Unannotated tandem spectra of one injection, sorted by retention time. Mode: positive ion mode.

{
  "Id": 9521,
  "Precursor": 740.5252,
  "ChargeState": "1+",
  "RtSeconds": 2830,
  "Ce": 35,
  "peaks": [[599.4467, 100]]
}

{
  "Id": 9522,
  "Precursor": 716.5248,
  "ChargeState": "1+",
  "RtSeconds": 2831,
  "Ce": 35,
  "peaks": [[575.4611, 100]]
}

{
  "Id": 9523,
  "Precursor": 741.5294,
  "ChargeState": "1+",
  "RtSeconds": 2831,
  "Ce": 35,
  "peaks": [[600.4426, 100], [599.5599, 17]]
}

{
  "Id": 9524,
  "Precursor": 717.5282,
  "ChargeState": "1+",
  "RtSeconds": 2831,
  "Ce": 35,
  "peaks": [[576.4968, 100], [575.8519, 30]]
}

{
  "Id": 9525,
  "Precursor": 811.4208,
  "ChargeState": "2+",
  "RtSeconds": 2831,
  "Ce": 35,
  "peaks": [[736.7864, 100], [680.2276, 40], [737.4648, 32], [788.4857, 22], [1165.5642, 17], [666.1719, 13], [680.9859, 12], [793.9786, 10], [1066.4568, 8], [1164.7551, 8], [722.7842, 8], [1222.5131, 8], [666.8313, 5], [802.2115, 5], [1166.6155, 5], [793.3358, 5], [1065.5461, 5], [723.5541, 4], [728.1592, 4], [1221.4907, 3]]
}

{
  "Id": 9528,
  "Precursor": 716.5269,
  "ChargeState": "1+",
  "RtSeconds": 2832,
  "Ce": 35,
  "peaks": [[575.3895, 100]]
}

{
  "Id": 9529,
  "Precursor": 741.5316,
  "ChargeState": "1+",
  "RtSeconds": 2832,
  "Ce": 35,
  "peaks": [[600.3273, 100]]
}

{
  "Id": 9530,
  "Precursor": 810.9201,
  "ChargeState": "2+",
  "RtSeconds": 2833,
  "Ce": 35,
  "peaks": [[736.5386, 100], [680.0543, 56], [788.0433, 20], [1164.4647, 15], [722.5667, 13], [737.4847, 12], [1165.5283, 12], [666.1119, 11], [727.9965, 8], [1221.4897, 8], [1065.3894, 7], [793.0908, 7], [1222.6058, 6], [788.9792, 5], [680.8323, 5], [994.4711, 5], [793.9506, 5], [801.6492, 3], [456.1903, 3], [1066.5149, 3]]
}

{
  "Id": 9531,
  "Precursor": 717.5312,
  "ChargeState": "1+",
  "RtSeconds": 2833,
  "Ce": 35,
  "peaks": [[576.4590, 100], [575.7056, 19]]
}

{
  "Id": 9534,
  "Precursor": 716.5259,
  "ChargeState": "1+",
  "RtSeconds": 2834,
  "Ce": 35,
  "peaks": [[575.3695, 100]]
}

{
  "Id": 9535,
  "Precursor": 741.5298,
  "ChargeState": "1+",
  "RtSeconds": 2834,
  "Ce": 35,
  "peaks": [[600.4597, 100], [599.5698, 39]]
}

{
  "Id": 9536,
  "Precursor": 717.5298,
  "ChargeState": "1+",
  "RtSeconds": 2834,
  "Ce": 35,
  "peaks": [[576.3395, 100]]
}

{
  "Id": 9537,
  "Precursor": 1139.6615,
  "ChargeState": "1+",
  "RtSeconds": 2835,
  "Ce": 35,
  "peaks": [[1081.5193, 100], [1121.5671, 38], [1010.6316, 3], [1111.5840, 3], [1082.6376, 3]]
}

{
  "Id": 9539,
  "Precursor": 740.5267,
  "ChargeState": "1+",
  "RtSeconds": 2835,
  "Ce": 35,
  "peaks": [[599.3886, 100]]
}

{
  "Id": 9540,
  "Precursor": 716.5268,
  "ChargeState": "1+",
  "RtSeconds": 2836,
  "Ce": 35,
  "peaks": [[575.4180, 100]]
}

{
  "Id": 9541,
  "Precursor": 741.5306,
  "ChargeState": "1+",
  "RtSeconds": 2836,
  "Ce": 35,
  "peaks": [[600.4200, 100], [599.3775, 34]]
}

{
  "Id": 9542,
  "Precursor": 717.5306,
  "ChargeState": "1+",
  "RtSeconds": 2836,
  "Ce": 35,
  "peaks": [[576.4734, 100], [575.6784, 19]]
}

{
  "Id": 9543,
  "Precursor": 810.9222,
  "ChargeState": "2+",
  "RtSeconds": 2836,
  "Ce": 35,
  "peaks": [[736.9919, 100], [736.3038, 99], [679.7935, 54], [680.4947, 46], [788.0801, 33], [1164.5007, 26], [666.0373, 21], [1165.5253, 18], [722.9953, 14], [1065.5021, 14], [722.3363, 13], [793.5116, 12], [1221.5839, 11], [1222.5984, 9], [1066.4647, 8], [727.8802, 7], [1166.6825, 5], [994.4191, 4], [789.0087, 4], [995.4832, 4], [456.2990, 4], [1359.6638, 4]]
}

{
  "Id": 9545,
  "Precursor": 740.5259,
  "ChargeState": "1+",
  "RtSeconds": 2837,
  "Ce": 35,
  "peaks": [[599.4299, 100]]
}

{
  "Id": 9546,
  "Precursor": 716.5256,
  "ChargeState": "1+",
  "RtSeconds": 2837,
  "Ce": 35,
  "peaks": [[575.4187, 100]]
}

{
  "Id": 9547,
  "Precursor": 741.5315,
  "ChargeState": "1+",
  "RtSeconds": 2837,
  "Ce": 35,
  "peaks": [[600.4918, 100], [599.6265, 19]]
}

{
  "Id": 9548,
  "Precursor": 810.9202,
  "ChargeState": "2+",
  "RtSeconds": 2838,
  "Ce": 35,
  "peaks": [[736.9912, 100], [736.2794, 99], [680.0685, 94], [1164.5073, 31], [788.0506, 29], [722.6506, 25], [1165.5845, 17], [666.5797, 16], [665.8118, 15], [1221.6279, 14], [793.1839, 13], [1065.4370, 12], [727.6848, 12], [681.0287, 10], [794.0123, 9], [994.3795, 7], [1222.5999, 7], [1066.3667, 5], [1166.5461, 4], [801.7542, 4], [456.3284, 4], [714.2030, 3]]
}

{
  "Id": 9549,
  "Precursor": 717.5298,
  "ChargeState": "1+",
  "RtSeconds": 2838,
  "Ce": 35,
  "peaks": [[576.3956, 100]]
}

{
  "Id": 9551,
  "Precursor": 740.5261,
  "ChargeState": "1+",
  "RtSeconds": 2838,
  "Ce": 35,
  "peaks": [[599.3785, 100]]
}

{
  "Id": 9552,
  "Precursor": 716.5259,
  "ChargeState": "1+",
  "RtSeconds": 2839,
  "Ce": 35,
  "peaks": [[575.4420, 100]]
}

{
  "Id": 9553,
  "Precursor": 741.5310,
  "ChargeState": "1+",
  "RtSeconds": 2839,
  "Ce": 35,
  "peaks": [[600.4438, 100], [599.4306, 20]]
}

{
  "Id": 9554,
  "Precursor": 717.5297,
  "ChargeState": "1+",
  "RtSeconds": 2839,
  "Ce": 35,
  "peaks": [[576.4680, 100], [575.6821, 22]]
}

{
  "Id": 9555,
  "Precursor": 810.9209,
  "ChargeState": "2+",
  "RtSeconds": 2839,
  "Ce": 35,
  "peaks": [[736.5553, 100], [679.9822, 45], [788.0889, 18], [1164.4736, 16], [1165.5004, 11], [666.5263, 9], [1065.4167, 9], [737.4501, 8], [1221.5488, 7], [665.8671, 7], [680.8066, 6], [722.3641, 6], [722.9948, 5], [1222.5088, 4], [793.1619, 4], [994.5552, 4], [1066.4805, 4], [801.4036, 3]]
}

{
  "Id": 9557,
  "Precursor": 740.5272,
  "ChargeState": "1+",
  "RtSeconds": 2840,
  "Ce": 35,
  "peaks": [[599.3735, 100]]
}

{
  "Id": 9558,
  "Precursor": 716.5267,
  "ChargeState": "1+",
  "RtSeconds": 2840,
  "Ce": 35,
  "peaks": [[575.3946, 100]]
}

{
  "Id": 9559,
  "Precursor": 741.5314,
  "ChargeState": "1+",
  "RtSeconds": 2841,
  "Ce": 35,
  "peaks": [[600.3651, 100]]
}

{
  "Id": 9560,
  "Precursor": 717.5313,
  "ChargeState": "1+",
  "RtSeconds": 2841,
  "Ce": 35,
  "peaks": [[576.4515, 100], [575.5795, 14]]
}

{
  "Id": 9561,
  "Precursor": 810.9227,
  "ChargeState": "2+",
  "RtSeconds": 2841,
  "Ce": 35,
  "peaks": [[736.3748, 100], [736.9911, 85], [680.0633, 79], [788.0834, 32], [1164.5430, 28], [666.0865, 20], [1165.5836, 18], [1221.5173, 14], [1065.5005, 13], [722.3804, 13], [793.0887, 12], [727.7527, 10], [722.9971, 10], [1222.5557, 8], [680.9039, 7], [794.0342, 7], [994.3494, 6], [1066.5032, 6], [667.0248, 5], [780.2481, 4], [456.1649, 4], [801.5185, 4]]
}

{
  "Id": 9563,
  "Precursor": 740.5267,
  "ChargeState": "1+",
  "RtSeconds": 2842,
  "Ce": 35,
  "peaks": [[599.4218, 100]]
}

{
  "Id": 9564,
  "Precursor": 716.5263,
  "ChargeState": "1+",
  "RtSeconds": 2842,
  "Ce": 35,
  "peaks": [[575.4984, 100]]
}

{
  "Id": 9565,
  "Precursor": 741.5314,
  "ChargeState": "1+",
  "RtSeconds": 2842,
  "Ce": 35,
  "peaks": [[600.4388, 100], [599.4705, 33]]
}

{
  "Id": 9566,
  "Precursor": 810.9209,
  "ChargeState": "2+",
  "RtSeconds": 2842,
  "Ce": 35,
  "peaks": [[736.5194, 100], [680.0735, 58], [1164.4932, 18], [787.9581, 13], [722.5609, 11], [1165.5134, 10], [665.9534, 9], [737.4888, 9], [1065.4202, 8], [1221.5286, 6], [793.5953, 6], [1222.5928, 6], [728.0931, 6], [792.8137, 4], [994.5269, 4], [788.9284, 4], [308.2700, 3], [1066.5117, 3]]
}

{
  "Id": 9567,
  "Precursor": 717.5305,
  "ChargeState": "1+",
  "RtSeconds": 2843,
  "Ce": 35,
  "peaks": [[576.4431, 100], [575.5529, 15]]
}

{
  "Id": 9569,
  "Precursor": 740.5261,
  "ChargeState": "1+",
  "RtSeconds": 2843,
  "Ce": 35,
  "peaks": [[599.4178, 100]]
}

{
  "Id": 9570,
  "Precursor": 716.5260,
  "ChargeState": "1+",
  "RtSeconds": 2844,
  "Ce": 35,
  "peaks": [[575.4230, 100]]
}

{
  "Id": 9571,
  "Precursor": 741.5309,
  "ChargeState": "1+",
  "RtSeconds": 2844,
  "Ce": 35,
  "peaks": [[600.4869, 100], [599.6700, 22]]
}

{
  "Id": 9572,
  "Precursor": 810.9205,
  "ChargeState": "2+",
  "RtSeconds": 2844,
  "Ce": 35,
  "peaks": [[736.5745, 100], [680.0809, 62], [1164.5383, 19], [666.1006, 18], [787.8273, 14], [793.1740, 13], [1065.3455, 13], [737.3903, 13], [722.6692, 11], [788.5838, 10], [1165.4733, 9], [1221.4731, 8], [994.3790, 6], [1222.5487, 5], [727.6698, 5], [1066.3140, 4], [681.0695, 3], [1166.4854, 3], [794.0144, 3]]
}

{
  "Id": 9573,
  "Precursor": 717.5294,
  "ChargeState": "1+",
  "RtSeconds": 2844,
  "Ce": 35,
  "peaks": [[576.3587, 100]]
}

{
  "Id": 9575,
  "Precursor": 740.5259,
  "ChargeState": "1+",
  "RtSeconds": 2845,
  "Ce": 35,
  "peaks": [[599.3747, 100]]
}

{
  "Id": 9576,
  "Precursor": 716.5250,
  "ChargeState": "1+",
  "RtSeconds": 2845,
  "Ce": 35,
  "peaks": [[575.4929, 100]]
}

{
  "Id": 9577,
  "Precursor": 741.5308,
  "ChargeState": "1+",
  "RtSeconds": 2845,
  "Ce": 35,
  "peaks": [[600.4714, 100], [599.5693, 11]]
}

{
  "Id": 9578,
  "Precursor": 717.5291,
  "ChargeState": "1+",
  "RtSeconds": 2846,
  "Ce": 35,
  "peaks": [[576.4444, 100], [575.7723, 22]]
}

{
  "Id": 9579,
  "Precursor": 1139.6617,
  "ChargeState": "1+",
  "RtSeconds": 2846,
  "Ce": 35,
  "peaks": [[1081.5520, 100], [1121.5568, 38], [1010.5049, 4]]
}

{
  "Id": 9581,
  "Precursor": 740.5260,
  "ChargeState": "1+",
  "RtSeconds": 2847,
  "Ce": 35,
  "peaks": [[599.4247, 100]]
}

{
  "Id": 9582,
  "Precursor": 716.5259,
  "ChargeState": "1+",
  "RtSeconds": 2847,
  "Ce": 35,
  "peaks": [[575.4531, 100]]
}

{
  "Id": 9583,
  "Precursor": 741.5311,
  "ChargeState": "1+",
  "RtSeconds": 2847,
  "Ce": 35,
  "peaks": [[600.4797, 100], [599.6293, 25]]
}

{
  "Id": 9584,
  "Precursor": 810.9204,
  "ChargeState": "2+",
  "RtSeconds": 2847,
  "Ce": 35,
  "peaks": [[736.3005, 100], [737.0370, 81], [679.7903, 59], [680.4468, 50], [1164.4792, 28], [788.4644, 21], [722.6299, 19], [1165.4941, 17], [787.7665, 17], [1065.4417, 14], [666.3441, 13], [665.7371, 12], [727.8671, 11], [1221.5870, 10], [792.9907, 10], [1066.5687, 8], [994.3943, 7], [1222.6537, 7], [793.9318, 7], [308.2162, 5], [801.7220, 5], [456.3571, 5]]
}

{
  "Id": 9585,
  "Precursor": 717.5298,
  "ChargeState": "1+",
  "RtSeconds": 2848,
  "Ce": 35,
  "peaks": [[576.4764, 100], [575.7119, 18]]
}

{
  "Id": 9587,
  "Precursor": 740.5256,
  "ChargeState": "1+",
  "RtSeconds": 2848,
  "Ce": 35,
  "peaks": [[599.3768, 100]]
}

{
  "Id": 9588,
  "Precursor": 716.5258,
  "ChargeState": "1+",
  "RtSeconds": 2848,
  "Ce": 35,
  "peaks": [[575.4064, 100]]
}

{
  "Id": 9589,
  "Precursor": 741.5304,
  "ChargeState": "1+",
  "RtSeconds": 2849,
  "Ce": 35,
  "peaks": [[600.4385, 100], [599.5404, 18]]
}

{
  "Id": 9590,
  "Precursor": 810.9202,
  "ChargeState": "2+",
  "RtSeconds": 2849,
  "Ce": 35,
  "peaks": [[736.5809, 100], [679.8801, 32], [680.4993, 22], [788.0492, 20], [1164.5596, 15], [737.3857, 14], [722.6039, 13], [666.0718, 13], [1065.4087, 9], [793.2659, 9], [1165.5825, 8], [1221.5403, 7], [727.7875, 7], [994.4475, 4], [1066.4087, 3], [308.3013, 3], [789.0189, 3], [1222.5613, 3], [794.0251, 3]]
}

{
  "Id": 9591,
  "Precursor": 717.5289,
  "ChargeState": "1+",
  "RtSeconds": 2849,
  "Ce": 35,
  "peaks": [[576.5459, 100], [575.9306, 38]]
}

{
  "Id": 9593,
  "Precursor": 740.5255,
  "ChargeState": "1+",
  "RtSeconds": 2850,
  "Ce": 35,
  "peaks": [[599.3835, 100]]
}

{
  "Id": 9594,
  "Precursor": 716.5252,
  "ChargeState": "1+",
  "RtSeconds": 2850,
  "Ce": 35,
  "peaks": [[575.4116, 100]]
}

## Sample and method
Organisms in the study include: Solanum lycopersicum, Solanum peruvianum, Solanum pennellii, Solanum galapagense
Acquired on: LTQ-FT (Thermo Fisher Scientific)
Run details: tissue: fruit; cultivar: LA1589; organism: Solanum pimpinellifolium
Study: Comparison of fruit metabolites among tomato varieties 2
